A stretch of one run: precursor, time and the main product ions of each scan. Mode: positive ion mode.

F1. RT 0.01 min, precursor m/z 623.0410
peak_list = {623.0328: 100, 540.0052: 74, 477.9887: 22, 558.0167: 21, 475.9953: 15, 393.9696: 14, 455.9877: 10, 415.9725: 9, 413.9772: 9, 541.0075: 7, 353.9573: 4, 331.9556: 4, 457.9836: 4, 351.9619: 4}

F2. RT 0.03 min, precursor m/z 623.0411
peak_list = {540.0060: 100, 477.9907: 42, 558.0169: 34, 475.9926: 21, 393.9699: 15, 455.9871: 15, 413.9777: 14, 415.9708: 12, 541.0091: 10, 331.9499: 7, 351.9573: 7, 478.9818: 5, 289.9410: 5}

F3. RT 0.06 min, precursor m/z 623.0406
peak_list = {623.0315: 100, 540.0056: 76, 558.0181: 25, 477.9875: 24, 393.9694: 15, 475.9920: 14, 455.9901: 12, 415.9734: 10, 541.0068: 9, 413.9791: 8, 351.9610: 6, 331.9530: 5, 289.9412: 4, 478.9908: 4}

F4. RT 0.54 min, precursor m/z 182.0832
peak_list = {91.0541: 100, 107.0487: 34, 95.0491: 32, 119.0483: 25, 77.0391: 20, 92.0580: 10, 136.0742: 10, 123.0433: 9, 117.0561: 7, 65.0404: 7, 105.0461: 6, 97.9684: 5, 118.0644: 3, 109.0642: 3}

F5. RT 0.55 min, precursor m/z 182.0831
peak_list = {91.0541: 100, 95.0491: 31, 107.0488: 26, 77.0387: 22, 119.0490: 17, 105.0439: 10, 92.0570: 9, 65.0392: 9, 123.0434: 8, 136.0750: 8, 117.0562: 4, 118.0643: 3, 79.0549: 3, 55.9350: 3}

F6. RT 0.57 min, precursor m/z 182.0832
peak_list = {91.0539: 100, 95.0485: 33, 107.0486: 30, 77.0392: 21, 119.0488: 14, 105.0441: 12, 92.0582: 11, 65.0393: 7, 136.0748: 7, 123.0446: 6, 118.0647: 5, 117.0586: 5, 97.9679: 4, 55.9350: 4}

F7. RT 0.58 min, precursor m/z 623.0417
peak_list = {540.0050: 100, 477.9881: 31, 558.0158: 31, 475.9922: 22, 455.9861: 15, 393.9713: 15, 415.9743: 11, 541.0081: 10, 331.9523: 9, 413.9767: 8, 457.9839: 7, 351.9566: 6}

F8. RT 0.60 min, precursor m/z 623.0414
peak_list = {540.0056: 100, 477.9882: 36, 558.0191: 26, 475.9931: 19, 393.9699: 17, 455.9844: 14, 415.9724: 13, 541.0076: 12, 413.9758: 10, 331.9524: 6, 351.9592: 5}

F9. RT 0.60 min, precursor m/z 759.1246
peak_list = {622.0284: 100, 121.0640: 35, 138.0902: 20, 623.0308: 19, 140.0673: 5, 122.0671: 5, 139.0934: 3, 721.9515: 2}

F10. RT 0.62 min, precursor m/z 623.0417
peak_list = {540.0062: 100, 477.9888: 33, 558.0166: 30, 475.9927: 17, 393.9698: 15, 455.9857: 14, 413.9763: 10, 415.9731: 8, 331.9552: 8, 541.0081: 7, 457.9798: 5, 353.9543: 5}

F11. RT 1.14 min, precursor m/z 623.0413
peak_list = {623.0322: 100, 540.0065: 70, 477.9889: 26, 558.0172: 24, 475.9922: 12, 393.9702: 12, 455.9868: 10, 413.9762: 9, 415.9711: 8, 541.0054: 8, 331.9536: 6, 351.9583: 5, 353.9569: 4, 290.9256: 3}

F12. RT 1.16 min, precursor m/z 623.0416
peak_list = {540.0071: 100, 558.0156: 34, 477.9884: 32, 475.9947: 20, 455.9876: 18, 415.9719: 16, 393.9724: 15, 413.9765: 11, 541.0104: 11, 331.9544: 10, 351.9601: 7, 478.9913: 6, 289.9418: 5, 395.9673: 4}

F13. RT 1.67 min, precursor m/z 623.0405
peak_list = {540.0060: 100, 477.9901: 34, 558.0146: 28, 393.9713: 20, 475.9944: 18, 415.9701: 15, 455.9854: 15, 413.9763: 14, 541.0076: 13, 331.9512: 8, 351.9595: 5}

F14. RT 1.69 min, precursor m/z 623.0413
peak_list = {540.0055: 100, 477.9908: 38, 558.0171: 28, 475.9952: 21, 393.9698: 17, 455.9885: 14, 415.9735: 12, 541.0059: 12, 331.9529: 8, 457.9845: 7, 413.9795: 7, 351.9585: 6, 289.9448: 5}

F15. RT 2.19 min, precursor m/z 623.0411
peak_list = {623.0323: 100, 540.0070: 88, 477.9896: 31, 558.0171: 26, 475.9953: 17, 455.9854: 15, 393.9690: 12, 541.0084: 9, 331.9522: 9, 413.9756: 8, 415.9724: 7, 457.9768: 4, 351.9577: 4}

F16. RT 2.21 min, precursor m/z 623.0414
peak_list = {540.0056: 100, 477.9887: 39, 558.0164: 28, 393.9706: 18, 455.9875: 17, 475.9934: 15, 415.9715: 13, 413.9737: 10, 541.0088: 10, 331.9543: 8, 351.9589: 6, 289.9423: 6, 457.9845: 5}

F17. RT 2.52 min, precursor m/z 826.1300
peak_list = {622.0278: 100, 188.0681: 27, 623.0291: 25, 205.0945: 23, 206.1005: 6, 209.0757: 6, 597.4988: 5}

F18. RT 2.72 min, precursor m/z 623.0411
peak_list = {540.0051: 100, 477.9887: 35, 558.0154: 33, 455.9873: 19, 475.9935: 18, 541.0078: 15, 393.9694: 13, 413.9795: 11, 415.9726: 9, 351.9599: 8, 457.9844: 6, 331.9534: 6, 289.9402: 6}

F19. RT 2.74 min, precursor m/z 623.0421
peak_list = {540.0060: 100, 477.9909: 33, 558.0161: 30, 475.9911: 20, 455.9858: 16, 413.9773: 15, 415.9710: 15, 541.0087: 13, 393.9713: 11, 331.9522: 10, 457.9818: 6, 351.9644: 5, 602.0267: 4}

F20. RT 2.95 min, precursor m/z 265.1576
peak_list = {145.0278: 100, 177.0534: 78, 120.0801: 75, 117.0331: 65, 103.0534: 31, 149.0584: 29, 89.0390: 21, 146.0308: 15, 116.0678: 15, 91.0534: 10, 121.0634: 8, 84.0455: 7, 134.0392: 7, 70.0655: 6}

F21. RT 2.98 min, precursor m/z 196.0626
peak_list = {108.0440: 100, 80.0492: 55, 136.0396: 28, 107.0504: 6, 81.0345: 5, 77.0396: 4}

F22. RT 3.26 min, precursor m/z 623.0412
peak_list = {540.0067: 100, 477.9902: 35, 558.0177: 32, 455.9881: 22, 393.9695: 21, 475.9944: 19, 413.9763: 12, 415.9728: 12, 541.0085: 9, 331.9526: 8, 351.9604: 6, 289.9422: 6, 478.9896: 6, 559.0123: 5}

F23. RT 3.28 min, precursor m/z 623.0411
peak_list = {623.0320: 100, 540.0055: 71, 558.0157: 25, 477.9901: 24, 475.9925: 16, 393.9692: 16, 455.9885: 12, 541.0105: 11, 413.9778: 10, 415.9697: 10, 331.9520: 9, 351.9600: 5, 353.9571: 5, 457.9865: 4}

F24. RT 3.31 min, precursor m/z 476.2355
peak_list = {221.0803: 100, 222.0831: 17, 177.0521: 12, 417.1531: 6, 145.0292: 4, 206.0543: 3, 69.0347: 3, 263.1025: 3, 410.3289: 3}

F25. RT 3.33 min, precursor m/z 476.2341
peak_list = {221.0808: 100, 177.0551: 29, 222.0826: 16, 145.0303: 12, 206.0572: 9, 86.0979: 6, 402.1608: 4, 410.0309: 4}

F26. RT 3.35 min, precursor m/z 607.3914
peak_list = {213.1228: 100, 296.1956: 87, 197.1271: 52, 169.1316: 31, 395.2678: 27, 367.2708: 10, 198.1277: 10, 297.1991: 9, 396.2683: 8, 70.0644: 7, 214.1266: 6, 215.1336: 6, 312.1977: 6, 201.1190: 5}

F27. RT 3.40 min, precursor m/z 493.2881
peak_list = {265.0845: 100, 493.2822: 97, 155.1170: 36, 229.2013: 26, 129.1376: 19, 251.0709: 18, 119.0474: 17, 120.0573: 14, 266.0854: 13, 464.2498: 12, 465.2519: 10, 476.2629: 10, 214.1927: 10, 84.0812: 9}

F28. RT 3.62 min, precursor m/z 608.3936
peak_list = {296.1929: 100, 297.1992: 88, 213.1208: 73, 197.1268: 60, 177.0546: 55, 133.0868: 54, 132.1003: 44, 169.1334: 42, 585.7410: 33}

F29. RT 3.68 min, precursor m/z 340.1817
peak_list = {313.2022: 100, 331.2177: 83, 281.9431: 78, 89.0607: 71}

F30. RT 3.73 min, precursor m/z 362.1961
peak_list = {93.0717: 100, 287.0731: 98, 186.0184: 95, 294.7188: 94, 240.1844: 92, 337.6728: 92, 360.1722: 89}

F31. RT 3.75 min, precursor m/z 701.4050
peak_list = {701.3946: 100, 644.0104: 14, 87.0476: 3, 623.0263: 3, 622.0532: 2, 350.1797: 2, 470.3290: 2}

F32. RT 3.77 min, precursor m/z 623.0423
peak_list = {540.0060: 100, 477.9895: 37, 558.0167: 29, 475.9919: 20, 393.9718: 19, 455.9872: 15, 541.0083: 14, 415.9724: 12, 413.9756: 11, 331.9544: 8, 351.9599: 6, 457.9825: 6, 478.9898: 5, 559.0198: 5}

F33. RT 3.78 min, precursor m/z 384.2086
peak_list = {384.2036: 100, 381.6918: 8, 359.6873: 6, 382.1988: 5}

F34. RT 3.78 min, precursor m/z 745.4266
peak_list = {745.4208: 100, 745.2997: 3}

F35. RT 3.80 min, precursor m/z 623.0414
peak_list = {540.0061: 100, 477.9890: 37, 558.0165: 31, 475.9933: 20, 455.9872: 16, 393.9690: 15, 415.9719: 13, 541.0107: 11, 413.9775: 10, 331.9556: 9, 351.9594: 8, 457.9836: 5, 289.9444: 5}

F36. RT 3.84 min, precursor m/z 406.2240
peak_list = {231.0991: 100}

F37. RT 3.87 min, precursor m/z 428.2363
peak_list = {425.2249: 100, 89.0590: 59}

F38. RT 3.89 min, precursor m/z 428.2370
peak_list = {425.7245: 100, 86.0964: 61, 412.1505: 53, 425.2142: 48}

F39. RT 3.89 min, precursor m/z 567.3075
peak_list = {133.0861: 100, 564.2925: 93, 339.1660: 89, 564.7975: 80, 565.2896: 71, 89.0606: 70, 419.2236: 67}

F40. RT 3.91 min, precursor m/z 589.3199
peak_list = {589.3124: 100, 586.3009: 15, 586.0498: 10, 586.8080: 10, 111.0447: 8, 587.3071: 8, 556.2559: 7}

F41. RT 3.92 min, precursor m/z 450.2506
peak_list = {447.2552: 100, 221.1408: 68, 212.1369: 64, 401.4675: 64, 288.0456: 59}

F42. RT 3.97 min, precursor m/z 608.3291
peak_list = {303.0887: 100, 413.1276: 24, 249.0971: 22, 221.1350: 17, 450.6953: 16}

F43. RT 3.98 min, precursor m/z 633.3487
peak_list = {630.8280: 100, 630.3262: 75, 177.1131: 49, 133.0871: 34, 89.0620: 32, 415.2370: 30, 622.0327: 27}

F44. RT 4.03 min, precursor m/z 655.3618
peak_list = {655.3529: 100, 652.3429: 15, 652.8406: 9, 622.0279: 7, 653.8392: 6, 89.0631: 6, 425.1476: 6, 371.2365: 4}

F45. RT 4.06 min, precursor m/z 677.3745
peak_list = {674.8569: 100, 371.2240: 58, 133.0878: 41, 622.0352: 40, 674.3552: 40, 89.0568: 36, 482.2667: 36}

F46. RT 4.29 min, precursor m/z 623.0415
peak_list = {540.0065: 100, 477.9884: 40, 558.0165: 27, 475.9925: 16, 455.9855: 16, 393.9707: 15, 413.9770: 13, 541.0073: 13, 415.9736: 12, 331.9551: 9, 351.9598: 5, 289.9417: 5, 478.9925: 5, 559.0194: 4}

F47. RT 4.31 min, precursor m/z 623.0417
peak_list = {623.0327: 100, 540.0055: 81, 558.0147: 29, 477.9897: 28, 475.9946: 16, 455.9856: 11, 393.9688: 11, 541.0109: 10, 415.9735: 9, 413.9761: 8, 331.9568: 7, 559.0212: 5, 351.9612: 5, 457.9841: 4}

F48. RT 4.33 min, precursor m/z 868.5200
peak_list = {622.0335: 100, 700.3475: 92}

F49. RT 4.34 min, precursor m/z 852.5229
peak_list = {852.5104: 100, 550.1616: 7, 850.5007: 6, 425.0756: 4, 548.1451: 3}

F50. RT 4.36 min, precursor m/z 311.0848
peak_list = {156.0760: 100, 108.0443: 70, 92.0494: 58, 156.0103: 22, 154.0601: 20, 173.0576: 17, 141.0524: 12, 157.0800: 9, 245.1040: 9, 155.0682: 7, 125.0568: 6, 230.0790: 6, 65.0385: 6, 311.0802: 6}

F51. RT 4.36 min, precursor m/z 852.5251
peak_list = {622.0407: 100, 552.1592: 60, 333.0599: 58, 665.1706: 54}

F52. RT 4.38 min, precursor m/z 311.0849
peak_list = {156.0760: 100, 108.0439: 95, 92.0495: 71, 156.0101: 29, 173.0580: 18, 154.0598: 14, 127.0495: 13, 141.0515: 12, 218.0209: 9, 93.0579: 8, 109.0451: 7, 245.1034: 7, 65.0399: 7, 157.0800: 7}

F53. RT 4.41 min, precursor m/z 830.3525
peak_list = {303.1685: 100, 180.1016: 50, 301.1541: 23, 528.1791: 14, 304.1799: 12, 403.0940: 11, 404.0973: 5, 530.1886: 5, 529.1759: 4, 209.1168: 4, 241.1363: 4, 121.0860: 4, 622.0328: 4}

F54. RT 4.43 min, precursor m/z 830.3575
peak_list = {303.1705: 100, 180.0998: 47, 403.0975: 24, 304.1718: 22, 301.1577: 13, 528.1782: 12, 529.1874: 7, 181.1036: 5, 216.9254: 3, 305.1914: 3, 392.1155: 3, 526.1689: 3}

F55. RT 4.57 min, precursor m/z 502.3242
peak_list = {484.3047: 100, 448.2860: 31, 485.3115: 26, 147.1153: 12, 466.2987: 11, 372.8549: 11, 466.6634: 9}

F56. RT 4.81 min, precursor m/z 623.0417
peak_list = {540.0058: 100, 477.9884: 37, 558.0177: 34, 475.9943: 21, 455.9850: 18, 393.9686: 14, 415.9746: 14, 413.9767: 13, 541.0131: 13, 331.9566: 8, 351.9598: 8, 457.9799: 7, 289.9421: 7, 353.9580: 6}

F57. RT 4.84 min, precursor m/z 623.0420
peak_list = {540.0052: 100, 477.9883: 38, 558.0164: 34, 455.9875: 18, 475.9955: 17, 393.9695: 16, 415.9697: 14, 541.0082: 14, 413.9765: 11, 331.9543: 8, 351.9619: 7, 289.9445: 5}

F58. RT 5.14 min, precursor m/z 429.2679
peak_list = {429.2620: 100, 353.2443: 7, 283.1341: 5, 271.2068: 4}

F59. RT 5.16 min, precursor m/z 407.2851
peak_list = {243.1371: 100, 353.2470: 98, 307.2408: 89, 213.1626: 84, 197.1321: 58, 145.1004: 48, 199.1468: 44, 335.2364: 38, 147.1162: 36, 159.1161: 33, 171.1162: 31, 225.1627: 31, 157.1002: 30, 107.0851: 26}

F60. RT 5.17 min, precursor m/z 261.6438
peak_list = {223.1154: 100, 214.1108: 74, 232.1214: 42, 241.1253: 22, 201.1205: 21, 205.1059: 21, 195.0838: 20, 123.0408: 19, 107.0867: 15, 182.0782: 15, 147.1146: 14, 173.0887: 14, 120.0813: 13, 192.1146: 13}

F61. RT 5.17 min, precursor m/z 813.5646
peak_list = {389.2682: 100, 353.2473: 85, 407.2779: 83, 371.2576: 48, 390.2715: 31, 408.2825: 28, 354.2525: 21, 372.2604: 14, 335.2377: 8, 307.2409: 7, 243.1376: 5, 409.2841: 4, 391.2766: 4, 325.2570: 3}

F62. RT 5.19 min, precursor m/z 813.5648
peak_list = {389.2684: 100, 407.2774: 93, 353.2469: 84, 371.2573: 54, 408.2813: 25, 390.2718: 25, 354.2495: 24, 372.2634: 11, 307.2416: 5, 243.1385: 5, 335.2318: 4, 409.2867: 4, 355.2491: 4, 373.2584: 4}

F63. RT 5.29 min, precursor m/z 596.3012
peak_list = {594.3420: 100, 578.2861: 36, 255.1058: 31, 188.9137: 28}

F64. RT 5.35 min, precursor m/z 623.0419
peak_list = {540.0061: 100, 477.9886: 36, 558.0161: 32, 393.9701: 23, 475.9934: 21, 455.9892: 15, 415.9726: 13, 541.0079: 12, 331.9561: 11, 413.9789: 10, 351.9585: 7, 457.9772: 6, 373.9665: 5, 478.9879: 4}

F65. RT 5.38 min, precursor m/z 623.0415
peak_list = {540.0058: 100, 477.9891: 48, 558.0160: 35, 455.9878: 21, 475.9931: 20, 393.9716: 17, 541.0118: 15, 413.9770: 15, 415.9727: 11, 289.9419: 10, 351.9597: 10, 331.9543: 9, 291.9393: 8, 457.9803: 6}

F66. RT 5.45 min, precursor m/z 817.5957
peak_list = {355.2629: 100, 373.2734: 99, 356.2662: 28, 374.2768: 28, 391.2840: 5, 337.2520: 4, 357.2700: 4, 375.2794: 4, 817.5857: 2}

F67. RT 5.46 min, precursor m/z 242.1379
peak_list = {224.1237: 100, 170.0779: 65, 105.0697: 59, 107.0853: 49, 206.1135: 46, 97.9678: 40, 81.0704: 40, 177.0856: 32, 215.1212: 30, 91.0542: 30, 93.0702: 27, 233.1293: 26, 145.1004: 25, 159.1171: 24}

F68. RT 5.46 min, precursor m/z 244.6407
peak_list = {224.1239: 100, 206.1126: 53, 215.1183: 45, 107.0853: 42, 197.1043: 39, 97.9673: 39, 170.0767: 39, 105.0698: 37, 233.1298: 36, 81.0699: 29, 183.0836: 23, 196.0928: 22, 93.0697: 21, 203.0988: 18}

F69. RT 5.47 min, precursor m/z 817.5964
peak_list = {373.2734: 100, 355.2629: 99, 374.2768: 28, 356.2660: 26, 391.2838: 4, 337.2520: 4, 375.2794: 4, 357.2686: 3}

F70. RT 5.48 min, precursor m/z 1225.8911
peak_list = {817.5825: 100, 373.2737: 54, 818.5871: 50, 819.5888: 15, 799.5740: 13, 374.2758: 12, 355.2630: 11, 391.2849: 8, 800.5786: 7, 781.5595: 4, 356.2670: 3, 820.5923: 2, 375.2811: 2}

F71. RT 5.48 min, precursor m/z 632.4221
peak_list = {355.2631: 100, 373.2733: 44, 356.2660: 27, 465.2532: 14, 374.2761: 10, 431.2766: 7, 428.2696: 6, 437.2743: 6, 410.2580: 5, 357.2689: 5, 447.2407: 5, 466.2549: 4, 419.7653: 4, 419.2616: 4}

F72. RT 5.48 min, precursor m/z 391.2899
peak_list = {355.2641: 100, 213.1628: 73, 159.1163: 39, 145.1000: 38, 133.1010: 37, 147.1160: 35, 105.0699: 35, 356.2669: 35, 161.1315: 32, 199.1474: 28, 119.0851: 27, 107.0853: 27, 157.1000: 23, 121.1004: 23}

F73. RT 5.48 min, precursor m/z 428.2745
peak_list = {355.2630: 100, 356.2657: 29, 373.2717: 9, 357.2680: 4, 245.1545: 4, 337.2532: 4, 199.1473: 3, 374.2760: 2, 411.2205: 2, 259.1678: 2, 319.2399: 2}

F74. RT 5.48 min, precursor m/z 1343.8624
peak_list = {839.5658: 100, 840.5687: 51, 841.5664: 14, 431.2767: 6, 842.5830: 2}

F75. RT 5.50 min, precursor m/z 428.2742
peak_list = {355.2626: 100, 356.2661: 30, 245.1510: 7, 373.2722: 6, 337.2538: 5, 213.1623: 4, 159.1156: 4, 147.1178: 4, 357.2696: 4, 411.2206: 3, 374.2760: 3, 259.1709: 3, 199.1464: 3, 161.1310: 2}

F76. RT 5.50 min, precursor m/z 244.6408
peak_list = {224.1239: 100, 105.0696: 65, 206.1135: 62, 107.0856: 61, 170.0767: 52, 97.9675: 33, 197.1061: 33, 145.1002: 32, 81.0691: 32, 169.0689: 30, 183.0846: 28, 233.1299: 27, 93.0692: 24, 91.0538: 22}

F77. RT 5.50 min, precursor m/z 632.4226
peak_list = {355.2630: 100, 373.2727: 51, 356.2638: 24, 374.2777: 19, 465.2512: 18, 428.2664: 13, 431.2801: 11, 437.2737: 8, 410.7632: 8, 437.7748: 7, 614.3937: 7, 623.4099: 6, 447.2450: 5, 623.8993: 4}

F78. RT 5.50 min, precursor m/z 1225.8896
peak_list = {817.5863: 100, 818.5866: 54, 373.2706: 41, 819.5850: 22, 799.5791: 17, 374.2785: 13, 800.5727: 8, 355.2635: 8, 391.2858: 5, 820.5766: 3, 781.5626: 3, 801.5789: 2, 782.5626: 2, 357.2686: 2}

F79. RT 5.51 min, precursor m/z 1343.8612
peak_list = {839.5630: 100, 840.5662: 76, 841.5732: 13, 842.6102: 4, 937.4896: 3}

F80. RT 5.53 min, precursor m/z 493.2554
peak_list = {465.2512: 100, 447.2428: 61, 466.2544: 31, 448.2455: 22, 411.2188: 16, 429.2335: 14, 483.2656: 13, 431.2764: 8, 430.2358: 8, 456.2381: 7, 417.2339: 6, 449.2615: 5, 487.2540: 5, 490.3203: 4}

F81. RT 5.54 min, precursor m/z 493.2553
peak_list = {465.2502: 100, 447.2392: 70, 466.2539: 28, 429.2336: 25, 448.2432: 25, 411.2166: 16, 430.2313: 16, 467.2558: 13, 483.2605: 11, 484.2596: 8, 431.2791: 8, 417.2364: 8, 393.2105: 7, 488.2687: 7}

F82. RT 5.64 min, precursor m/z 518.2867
peak_list = {431.2467: 100, 467.2678: 100, 449.2581: 64, 413.2370: 55, 395.2239: 40, 432.2514: 30, 468.2726: 26, 450.2629: 23, 414.2393: 19, 396.2272: 8, 451.2623: 5, 433.2513: 4, 469.2726: 4, 485.2828: 3}

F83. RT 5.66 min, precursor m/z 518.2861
peak_list = {467.2679: 100, 431.2463: 94, 449.2573: 83, 413.2373: 69, 468.2711: 30, 432.2498: 29, 450.2592: 23, 395.2234: 23, 414.2387: 11, 396.2274: 10, 433.2521: 6, 469.2715: 5, 495.2563: 3, 159.1158: 2}

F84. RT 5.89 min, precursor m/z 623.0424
peak_list = {540.0063: 100, 477.9880: 42, 558.0172: 30, 475.9930: 24, 393.9691: 19, 455.9851: 16, 541.0111: 13, 415.9722: 13, 413.9771: 12, 351.9581: 10, 331.9515: 8, 457.9869: 6, 290.9279: 6, 559.0230: 5}

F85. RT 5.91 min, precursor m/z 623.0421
peak_list = {540.0066: 100, 477.9911: 44, 558.0169: 36, 393.9699: 23, 455.9855: 20, 475.9948: 20, 541.0082: 13, 413.9770: 13, 415.9731: 11, 331.9555: 8, 457.9873: 7, 353.9547: 6, 559.0155: 5, 478.9856: 5}

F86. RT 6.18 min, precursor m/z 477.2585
peak_list = {449.2565: 100, 431.2469: 72, 413.2347: 31, 450.2612: 28, 432.2487: 20, 467.2672: 17, 395.2253: 17, 414.2404: 10, 451.2612: 5, 396.2299: 4, 468.2737: 4, 433.2525: 3}

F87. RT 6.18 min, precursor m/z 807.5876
peak_list = {415.2815: 100, 357.2784: 32, 416.2848: 27, 433.2921: 19, 358.2825: 9, 449.2567: 5, 417.2896: 5, 434.2946: 5, 805.5280: 4, 787.5170: 2}

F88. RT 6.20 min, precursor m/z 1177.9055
peak_list = {357.2787: 100, 375.2891: 38, 785.5938: 27, 358.2819: 26, 786.5972: 14, 376.2927: 11, 393.3000: 9, 749.5720: 5, 787.6005: 4, 359.2843: 3, 750.5749: 3, 767.5830: 2, 394.3037: 2, 339.2682: 2}

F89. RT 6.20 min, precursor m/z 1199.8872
peak_list = {415.2820: 100, 807.5757: 35, 416.2858: 26, 433.2922: 20, 808.5779: 19, 357.2787: 9, 611.4288: 8, 611.9313: 8, 809.5845: 5, 434.2950: 5, 417.2865: 4, 612.4290: 3, 358.2845: 2}

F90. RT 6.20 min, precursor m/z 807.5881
peak_list = {415.2818: 100, 357.2788: 33, 416.2855: 29, 433.2931: 21, 358.2819: 10, 434.2955: 6, 805.5305: 5, 449.2587: 5, 417.2894: 4, 431.2477: 3, 787.5228: 2}

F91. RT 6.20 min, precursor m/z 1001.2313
peak_list = {357.2795: 100, 611.4298: 76, 611.9314: 45, 804.5663: 38, 805.0682: 34, 805.5528: 25, 795.5625: 25, 358.2810: 23, 612.4311: 23, 415.2824: 22, 787.0586: 20, 807.5715: 20, 796.0607: 19, 787.5302: 13}

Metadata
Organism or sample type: Homo sapiens
MS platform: maXis
Study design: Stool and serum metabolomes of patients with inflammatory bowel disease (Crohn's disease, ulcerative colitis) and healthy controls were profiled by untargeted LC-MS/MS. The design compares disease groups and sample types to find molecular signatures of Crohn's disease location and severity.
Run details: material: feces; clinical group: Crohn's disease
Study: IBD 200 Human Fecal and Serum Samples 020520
